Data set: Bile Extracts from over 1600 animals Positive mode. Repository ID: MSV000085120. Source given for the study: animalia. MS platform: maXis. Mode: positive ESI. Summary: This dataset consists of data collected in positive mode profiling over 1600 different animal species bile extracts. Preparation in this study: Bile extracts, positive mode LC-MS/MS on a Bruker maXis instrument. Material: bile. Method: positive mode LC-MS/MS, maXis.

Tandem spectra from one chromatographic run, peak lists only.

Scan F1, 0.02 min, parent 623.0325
Product m/z INTENSITY
623.031     100
540.006     97
477.990     41
558.019     33
475.991     22
393.970     22
455.988     20
331.951     14
415.972     13
413.974     13
541.014     12
351.961     12
353.954     7
457.986     6
289.944     6
559.019     5
478.977     5
395.963     5
287.948     5
269.937     4
204.975     4
291.936     4
125.991     4
309.952     4
329.960     4
373.968     4
245.935     4
349.966     3

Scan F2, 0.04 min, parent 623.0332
Product m/z INTENSITY
540.005     100
623.031     99
477.991     38
558.016     27
475.994     25
393.971     23
455.989     23
413.980     15
415.975     15
541.008     12
331.951     9
289.947     7
351.960     7
457.984     5
290.929     5
329.957     5
353.955     5
395.965     5
373.965     5
333.946     4
291.940     4
287.948     4
125.993     4
352.944     4
478.971     4
269.940     3
559.020     3
349.962     3

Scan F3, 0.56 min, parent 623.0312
Product m/z INTENSITY
540.007     100
623.032     88
477.986     40
558.012     33
475.995     26
393.972     24
455.987     20
415.969     18
331.952     16
413.977     14
541.010     12
457.985     8
351.960     8
395.967     6
373.966     6
416.956     6
289.943     5
287.948     5
269.937     5
311.949     5
353.956     5
291.936     5
267.937     4
333.947     4
478.984     4
391.973     4
329.960     4
290.932     4

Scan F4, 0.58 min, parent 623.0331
Product m/z INTENSITY
540.008     100
623.034     83
558.018     34
477.989     32
475.995     24
393.967     23
455.988     19
413.978     19
331.954     15
415.971     15
541.002     10
351.962     9
287.947     8
457.987     8
333.955     6
289.945     6
353.955     6
291.939     6
352.949     5
125.992     5
411.981     5
269.937     5
290.929     5
204.968     4
292.923     4
247.930     4
557.934     4
395.970     4

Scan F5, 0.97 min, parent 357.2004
Product m/z INTENSITY
357.202     100
178.070     16
243.127     16
151.090     16
116.069     15
152.090     10
155.084     9
227.104     9
243.105     8
211.097     8
355.197     7
265.138     6
123.096     6
120.031     6
183.103     6
114.042     6
215.142     6
223.967     6
128.074     6
186.112     6
122.068     6
129.100     6
170.135     5
208.086     5
224.086     5
243.077     5
307.064     5
140.072     5

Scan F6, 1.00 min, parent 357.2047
Product m/z INTENSITY
357.201     100
243.135     13
224.075     10
265.160     9
227.103     8
151.091     7
154.041     6
116.071     6
139.090     6
178.075     6
242.130     5
187.076     5
320.120     5
153.001     5
140.075     5
303.083     5
141.104     5
244.117     5

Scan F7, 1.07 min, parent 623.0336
Product m/z INTENSITY
540.006     100
623.031     91
477.989     39
558.017     34
475.993     24
393.971     24
455.984     23
413.976     15
415.971     14
331.954     13
541.010     12
351.960     10
289.942     8
457.984     6
373.964     5
478.990     5
291.938     5
290.927     5
269.937     4
559.018     4
329.960     4
333.951     4
495.990     4
287.937     4
353.960     4
395.961     4
416.960     4
476.996     3

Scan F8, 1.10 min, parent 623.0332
Product m/z INTENSITY
540.007     100
623.033     83
477.989     35
558.018     34
475.993     27
393.970     22
455.988     19
413.975     19
415.972     13
331.955     12
541.009     12
289.941     8
351.961     8
269.940     6
457.986     6
290.926     6
478.978     5
373.964     5
559.023     4
245.937     4
395.962     4
125.990     4
291.938     4
267.942     4
333.952     4
311.944     4
411.984     4
353.958     4

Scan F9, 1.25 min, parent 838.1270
Product m/z INTENSITY
622.034     100
144.081     33
217.097     32
623.032     9
622.995     6
145.084     4
218.083     4
540.013     3
644.002     2
623.997     2
171.087     2
621.845     2
351.945     2
219.090     2
623.952     2
341.112     2
539.976     2
216.098     1
209.034     1
528.201     1

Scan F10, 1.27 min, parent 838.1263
Product m/z INTENSITY
622.028     100
144.081     32
217.096     29
623.038     15
218.101     8
171.094     4
621.903     4
145.086     3
540.003     3
624.010     3
624.059     3
621.856     2
199.063     1
477.961     1
413.982     1
219.101     1
132.074     1
476.978     1
621.791     1

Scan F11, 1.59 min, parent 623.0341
Product m/z INTENSITY
540.006     100
623.031     92
477.988     41
558.018     33
393.971     27
475.994     25
455.989     21
415.973     17
413.977     17
331.954     13
541.010     12
351.961     9
289.944     7
457.986     6
291.937     6
478.979     6
269.934     5
333.949     5
349.967     5
125.991     5
287.947     5
329.957     5
353.954     5
352.944     4
373.965     4
290.927     4
559.015     4
414.963     4

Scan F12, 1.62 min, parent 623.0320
Product m/z INTENSITY
540.006     100
623.032     90
477.989     37
558.019     31
475.992     24
393.971     22
455.988     19
413.976     15
415.974     12
331.953     12
541.011     10
351.961     10
289.940     8
457.978     7
291.941     6
395.965     5
478.991     5
333.950     5
353.955     5
373.960     5
287.949     4
391.974     4
269.935     4
352.942     4
125.989     4
290.925     4
311.952     3
247.932     3

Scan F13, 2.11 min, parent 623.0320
Product m/z INTENSITY
540.006     100
623.032     88
477.988     42
558.017     39
393.968     23
455.985     23
475.995     22
413.979     14
415.972     13
331.952     12
541.009     12
351.959     9
289.945     8
290.929     7
457.984     7
125.991     7
269.939     6
353.957     5
478.994     5
291.937     4
395.965     4
333.950     4
559.019     4
416.960     4
373.965     4
329.960     4
391.973     4
292.921     4

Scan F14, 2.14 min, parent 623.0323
Product m/z INTENSITY
623.032     100
540.005     98
477.987     41
558.017     34
475.991     24
393.969     23
455.988     23
415.972     15
413.976     13
541.008     13
331.954     12
351.957     10
289.944     8
457.986     6
478.985     6
204.975     5
353.954     5
287.944     5
373.966     5
349.967     4
333.946     4
269.937     4
352.937     4
291.944     4
329.958     4
245.935     4
559.019     4
394.972     4

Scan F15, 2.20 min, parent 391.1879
Product m/z INTENSITY
391.189     100
149.028     13
243.123     12
255.131     8
151.084     8
103.050     7
202.090     7
247.111     7
347.180     7
138.046     6
329.116     6
120.079     6
183.083     6
136.064     6
126.096     6
148.006     6
156.077     6
329.075     6
244.046     6
245.143     6
233.038     5
185.105     5
219.116     5

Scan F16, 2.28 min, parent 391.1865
Product m/z INTENSITY
391.185     100
151.087     17
243.137     10
299.141     7
211.109     5
300.138     4
158.058     4
130.046     3
248.125     3
149.010     3
255.134     3
277.129     3
195.085     3
332.113     3
244.128     3
268.159     3
173.105     2
144.058     2
230.091     2
301.155     2
143.083     2
174.087     2
277.000     2
281.040     2
331.205     2
262.108     2
240.152     2

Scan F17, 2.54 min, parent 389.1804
Product m/z INTENSITY
144.078     100
171.088     59
182.057     17
239.081     16
183.070     16
154.065     15
158.038     14
172.088     11
240.099     10
156.070     9
201.068     9
170.041     8
145.091     8
170.064     8
195.082     7
194.075     7
346.198     7
155.075     7
161.085     7
233.098     7
245.157     7
151.086     6
240.073     6
293.140     6
105.071     6
149.022     6
173.098     6
157.039     6

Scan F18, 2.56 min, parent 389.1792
Product m/z INTENSITY
144.080     100
171.093     48
182.053     23
170.057     20
158.048     16
145.081     14
116.072     12
145.062     11
169.076     11
136.067     10
157.078     10
231.080     10
260.100     8
196.058     8
387.171     8
239.078     8
301.079     8
155.055     8
182.023     8
130.084     7
201.074     7
255.103     7
245.156     7
239.060     7
238.027     7
184.073     6
207.092     6
189.099     6

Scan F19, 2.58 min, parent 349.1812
Product m/z INTENSITY
349.180     100
207.111     23
144.079     17
208.115     15
162.092     13
120.081     9
260.158     8
219.077     7
132.079     7
259.119     7
156.079     6
204.084     6
208.072     6
167.117     6
180.076     6
207.155     6
233.145     6
290.203     5
114.066     5
184.119     5
202.020     5
173.142     5
199.118     5
241.090     5
290.064     5
109.055     5
253.111     5
307.127     5

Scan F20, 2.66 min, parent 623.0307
Product m/z INTENSITY
623.032     100
540.007     97
477.991     40
558.017     38
455.985     24
475.995     23
393.970     23
413.975     17
415.973     17
541.009     13
331.952     12
351.957     10
289.945     8
457.982     7
349.967     6
373.966     6
125.991     6
478.982     6
395.963     5
269.936     5
559.017     5
353.945     5
290.927     5
411.987     5
245.936     4
333.949     4
291.941     4
329.954     4

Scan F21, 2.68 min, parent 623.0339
Product m/z INTENSITY
540.006     100
623.031     79
477.990     40
558.014     32
393.971     23
475.991     20
413.975     15
415.971     15
455.985     15
331.951     12
541.013     12
351.960     9
289.943     6
457.980     6
395.968     5
311.948     5
329.956     5
478.994     5
414.965     5
291.935     4
353.955     4
333.948     4
247.931     4
559.017     4
371.971     4
287.948     4
352.944     4
411.976     4

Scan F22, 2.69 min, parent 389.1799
Product m/z INTENSITY
144.081     100
171.088     48
182.060     30
158.042     18
157.056     13
156.078     13
283.099     11
145.083     9
154.065     8
183.076     8
327.076     6
170.064     5
201.083     5
169.067     5
229.085     5
185.057     5
157.091     5
193.089     5
238.102     5
255.102     5
201.102     5
187.093     5
271.131     4
297.095     4
165.051     4
251.061     4
112.037     4
240.076     4

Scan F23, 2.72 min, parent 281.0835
Product m/z INTENSITY
204.043     100
124.086     81
108.043     59
156.012     38
167.081     25
213.115     22
186.032     21
120.079     19
279.089     14
205.044     13
125.071     11
122.074     10
109.047     9
110.059     9
206.033     9
157.012     8
279.054     7
214.116     7
95.061      5
203.988     5
265.127     5
156.986     4
219.120     4
146.057     4
128.087     4
181.167     4
125.090     4
235.106     4

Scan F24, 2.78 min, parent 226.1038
Product m/z INTENSITY
181.077     100
199.085     92
154.065     25
200.087     24
116.109     8
181.048     8
192.129     7
157.060     7
182.080     7
201.086     6
128.063     5
133.085     5
179.105     5

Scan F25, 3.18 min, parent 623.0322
Product m/z INTENSITY
623.033     100
540.007     100
477.991     37
558.020     32
475.992     25
455.989     21
393.970     19
413.975     15
331.952     13
415.972     13
541.010     11
351.957     9
457.980     7
289.942     7
407.225     6
478.981     6
213.126     5
353.956     5
290.927     5
310.176     5
352.945     5
333.952     4
371.971     4
329.956     4
248.979     4
269.936     4
395.964     4
287.946     4

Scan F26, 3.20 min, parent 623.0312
Product m/z INTENSITY
623.033     100
540.007     97
477.989     38
558.016     32
475.996     27
393.971     23
455.987     19
413.977     18
331.953     15
541.011     15
415.966     13
351.960     9
457.982     8
289.945     7
353.956     7
478.988     7
287.945     6
395.968     5
274.932     5
333.947     5
291.940     5
290.927     4
204.973     4
416.960     4
247.933     4
391.977     4
373.951     4
125.991     4

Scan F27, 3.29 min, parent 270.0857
Product m/z INTENSITY
185.070     100
213.065     16
167.060     15
186.072     14
214.057     3
185.012     2
181.079     2
140.048     2
195.052     1
140.030     1
121.048     1
240.077     1
168.046     1
184.126     1

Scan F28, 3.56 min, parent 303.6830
Product m/z INTENSITY
126.021     100
108.012     12
128.015     6
133.096     5
265.191     5
103.056     5
225.091     4
152.055     4
159.116     4
130.062     4
213.135     4
241.120     3
302.124     3
199.984     3
143.112     3
190.162     3
177.153     3
246.191     3
147.109     3
255.153     3
225.122     3
122.061     3
131.063     3
153.077     3
229.079     3
253.104     3
163.075     3
181.136     3

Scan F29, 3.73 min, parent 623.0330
Product m/z INTENSITY
540.005     100
623.032     94
477.991     44
558.020     34
393.970     27
475.993     20
455.987     19
413.976     15
415.972     15
541.013     13
331.952     13
351.957     9
289.941     8
457.974     6
311.950     6
395.966     5
291.941     5
353.955     5
290.923     5
333.945     5
125.992     5
478.993     5
287.945     4
559.021     4
373.963     4
371.968     4
416.967     4
411.980     4

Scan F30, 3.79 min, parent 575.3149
Product m/z INTENSITY
575.315     100
450.299     30
451.302     8
452.309     3
449.307     2
233.141     2
434.307     2
573.270     1
194.119     1
559.307     1
126.024     1
217.159     1
572.207     1
449.260     1
234.158     1
371.240     1
195.109     1
135.087     1
199.146     1
416.299     1
448.264     1
536.224     1
234.136     1
573.325     1
157.103     1
369.175     1

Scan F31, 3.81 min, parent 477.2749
Product m/z INTENSITY
477.277     100
352.261     33
217.154     10
353.267     10
126.022     9
199.147     5
175.145     4
342.170     4
208.060     3
351.280     3
159.118     3
189.164     3
96.080      2
173.133     2
145.096     2
136.111     2
200.151     2
171.119     2
352.177     2
218.155     2
343.178     2
185.135     2
250.102     2
143.087     2
213.162     2
335.230     1
354.273     1
119.087     1

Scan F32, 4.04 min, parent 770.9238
Product m/z INTENSITY
496.272     100
514.280     41
497.276     33
335.236     32
460.250     31
478.260     25
515.287     13
498.273     10
461.256     9
479.263     8
336.239     8
353.248     6
208.064     6
516.282     4
480.268     4
462.254     4
256.135     3
371.260     3
378.171     3
253.156     2
499.264     2
354.254     2
498.206     2
536.263     1
514.166     1
211.153     1
317.225     1
515.184     1

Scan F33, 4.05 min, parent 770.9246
Product m/z INTENSITY
496.273     100
514.285     45
460.250     32
335.236     31
478.260     28
497.274     23
462.260     11
256.130     11
498.268     11
336.237     10
208.063     10
515.291     8
353.247     8
461.262     8
479.263     7
371.259     6
499.267     4
478.185     4
516.288     4
253.148     3
337.245     3
480.267     3
257.136     3
463.273     3
460.180     2
378.172     2
497.186     2
558.233     2

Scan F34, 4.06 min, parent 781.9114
Product m/z INTENSITY
496.275     100
536.266     53
514.283     44
478.258     44
497.279     28
460.253     24
429.256     21
411.246     20
462.269     20
515.265     20
335.225     19
537.277     19
532.290     18
337.263     15
480.260     14
213.130     14
208.064     14
430.264     12
479.271     11
538.261     11
336.233     11
534.196     10
479.239     10
520.273     10
537.205     10
537.243     10
533.294     9
518.252     9

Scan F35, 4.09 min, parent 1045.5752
Product m/z INTENSITY
532.295     100
514.282     50
496.272     48
478.261     47
460.249     33
533.292     23
515.280     23
497.270     17
255.210     16
335.236     15
536.259     13
461.255     11
534.300     11
518.256     10
479.257     10
516.284     7
554.266     6
498.282     6
353.251     6
462.247     6
478.198     5
480.261     4
476.253     4
253.202     4
498.256     4
537.261     4
479.186     4
498.199     4

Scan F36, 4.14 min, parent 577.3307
Product m/z INTENSITY
577.330     100
452.309     24
462.273     19
126.022     18
554.247     16
463.257     14
337.247     13
536.243     11
353.236     9
335.232     9
208.062     7
555.255     7
145.102     7
213.159     7
187.147     6
560.332     6
268.104     6
520.258     5
552.223     5
338.255     5
253.190     5
228.161     5
575.252     5
452.241     5
453.322     5
227.193     5
187.105     4
199.145     4

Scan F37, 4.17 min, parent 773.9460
Product m/z INTENSITY
462.266     100
516.298     37
463.269     29
498.287     26
480.276     24
337.252     22
208.063     15
517.302     11
464.267     9
499.291     8
481.281     7
338.254     6
518.300     3
500.287     2
126.021     2
482.277     2
465.270     2
319.242     1
209.066     1
210.060     1

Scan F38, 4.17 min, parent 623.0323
Product m/z INTENSITY
540.006     100
623.032     98
558.019     38
477.989     38
393.972     27
475.994     24
455.988     20
331.954     15
415.974     14
413.975     14
541.009     12
351.960     10
457.982     8
289.942     7
287.946     5
478.984     5
559.016     5
373.966     5
353.954     5
395.963     5
333.947     5
125.990     4
329.957     4
349.965     4
290.925     4
311.951     4
371.969     4
352.943     4

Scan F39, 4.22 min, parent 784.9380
Product m/z INTENSITY
462.267     100
538.279     81
516.298     38
463.269     30
539.283     29
498.289     25
337.252     23
480.276     18
208.063     18
520.270     15
517.301     12
464.270     10
540.284     9
413.263     8
502.257     8
431.274     7
338.257     7
481.281     6
499.287     6
521.274     5
148.002     4
518.299     4
126.023     3
503.261     3
500.280     3
484.239     2
432.282     2
541.282     2

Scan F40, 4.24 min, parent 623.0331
Product m/z INTENSITY
540.006     100
623.032     94
477.988     44
558.016     33
475.993     23
455.988     20
393.970     20
415.973     16
413.976     15
331.955     14
541.010     12
351.962     9
289.943     8
457.982     7
478.984     6
353.956     6
290.926     6
287.948     5
329.959     5
559.023     5
291.939     4
269.938     4
395.963     4
333.949     4
411.982     4
391.975     4
349.963     4
204.974     4

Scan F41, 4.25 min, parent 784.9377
Product m/z INTENSITY
462.267     100
538.281     91
516.300     40
539.282     28
463.271     28
337.252     25
498.288     24
480.278     18
520.266     17
208.063     17
517.302     13
464.269     10
540.279     8
502.262     7
499.296     7
338.255     7
148.003     6
521.273     6
413.265     6
431.278     6
481.278     5
518.287     4
484.242     3
500.291     3
414.269     2
482.266     2
503.256     2
522.268     2

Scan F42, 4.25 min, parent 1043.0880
Product m/z INTENSITY
538.280     100
516.299     90
462.266     50
498.287     33
539.284     30
1031.594    30
517.301     28
480.273     18
1032.604    14
540.283     12
499.294     12
463.271     10
518.297     10
1033.592    8
520.272     7
481.273     6
337.253     5
1034.587    4
464.268     4
532.287     4
928.564     3
208.062     3
516.162     3
641.319     3
500.283     3
482.278     3
521.272     2
538.146     2

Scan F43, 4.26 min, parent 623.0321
Product m/z INTENSITY
540.006     100
623.031     91
477.989     36
558.016     35
475.994     25
393.971     24
455.989     21
415.972     15
413.977     15
331.953     13
541.008     12
351.958     9
289.944     7
457.980     6
395.965     6
290.929     6
478.987     5
291.939     5
353.956     5
269.937     4
373.967     4
287.945     4
329.957     4
333.949     4
559.022     4
352.943     3

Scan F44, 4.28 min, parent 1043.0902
Product m/z INTENSITY
538.281     100
516.298     99
462.267     62
498.285     33
480.276     29
539.280     28
517.297     26
1031.600    19
463.267     15
1032.592    13
499.293     13
518.299     12
540.280     11
520.274     8
481.284     7
1033.602    6
337.253     6
516.197     6
464.265     5
208.061     4
338.252     4
1033.524    4
532.299     4
541.278     3
1035.577    3
463.199     3
928.564     3
906.582     3

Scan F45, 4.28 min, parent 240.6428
Product m/z INTENSITY
126.021     100
105.069     34
159.118     31
145.097     23
185.136     22
157.102     21
147.118     20
161.128     19
133.099     16
107.082     15
108.011     14
131.085     13
211.151     12
95.083      12
197.133     10
181.105     9
119.086     9
109.065     8
175.146     8
213.151     8
208.061     8
121.099     8
143.084     7
183.117     7
162.134     7
184.128     7
227.147     7
173.133     6

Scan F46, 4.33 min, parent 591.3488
Product m/z INTENSITY
591.345     100
466.329     21
467.337     7
572.253     6
175.145     3
126.020     3
217.158     3
534.197     2
450.307     2
208.064     2
554.241     2
468.332     2
250.186     2
199.144     1
466.197     1
465.323     1
249.165     1
545.345     1
589.331     1
552.220     1
286.109     1
438.319     1
512.379     1
183.103     1
178.129     1
414.291     1
450.267     1
451.310     1

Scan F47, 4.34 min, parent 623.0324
Product m/z INTENSITY
623.032     100
540.006     94
477.988     41
558.017     35
475.994     24
393.971     22
455.987     21
415.971     16
413.979     14
331.955     13
500.313     12
541.009     12
351.961     7
289.942     6
457.984     6
395.964     6
478.992     6
290.928     5
291.939     5
329.957     4
353.952     4
311.947     4
373.963     4
287.950     4
333.952     4
269.938     4
559.019     4
125.991     4

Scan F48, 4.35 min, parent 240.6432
Product m/z INTENSITY
126.021     100
108.010     37
159.120     21
95.087      19
147.114     18
107.086     17
119.086     17
145.097     15
105.072     14
133.099     12
171.114     11
223.148     10
225.161     8
159.088     8
149.125     8
162.139     7
181.097     7
157.107     7
211.149     7
134.105     7
161.130     7
238.170     6
199.145     6
227.185     6
131.088     6
175.134     6
128.018     6
197.127     6

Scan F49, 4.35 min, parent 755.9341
Product m/z INTENSITY
480.275     100
462.265     65
498.287     32
520.269     26
481.278     22
463.271     20
337.252     20
208.062     18
499.288     12
482.282     9
516.295     8
464.267     7
126.021     7
355.262     7
521.272     6
338.249     5
148.003     4
500.289     3
481.210     3
499.233     3
213.162     2
319.244     2
517.307     2
483.277     2
502.249     2
337.193     2
478.252     2
356.269     2

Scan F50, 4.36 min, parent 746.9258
Product m/z INTENSITY
480.277     100
481.280     27
498.286     26
462.268     26
126.021     15
337.251     13
482.277     12
499.290     10
355.263     9
463.268     8
208.062     8
464.262     3
338.262     3
483.279     2
500.284     2
356.272     2
319.241     2
480.098     2
356.250     1
337.193     1

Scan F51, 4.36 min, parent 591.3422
Product m/z INTENSITY
591.345     100
572.254     31
466.331     24
534.173     17
467.326     14
589.353     13
121.100     12
512.363     12
126.025     10
554.250     9
552.207     8
553.218     7
250.119     7
466.234     7
97.015      6
135.117     6
552.149     6
467.280     6
173.153     6
208.063     6
217.152     6
104.101     6
224.078     6
308.172     6
554.204     6
512.413     5
171.079     5
378.655     5
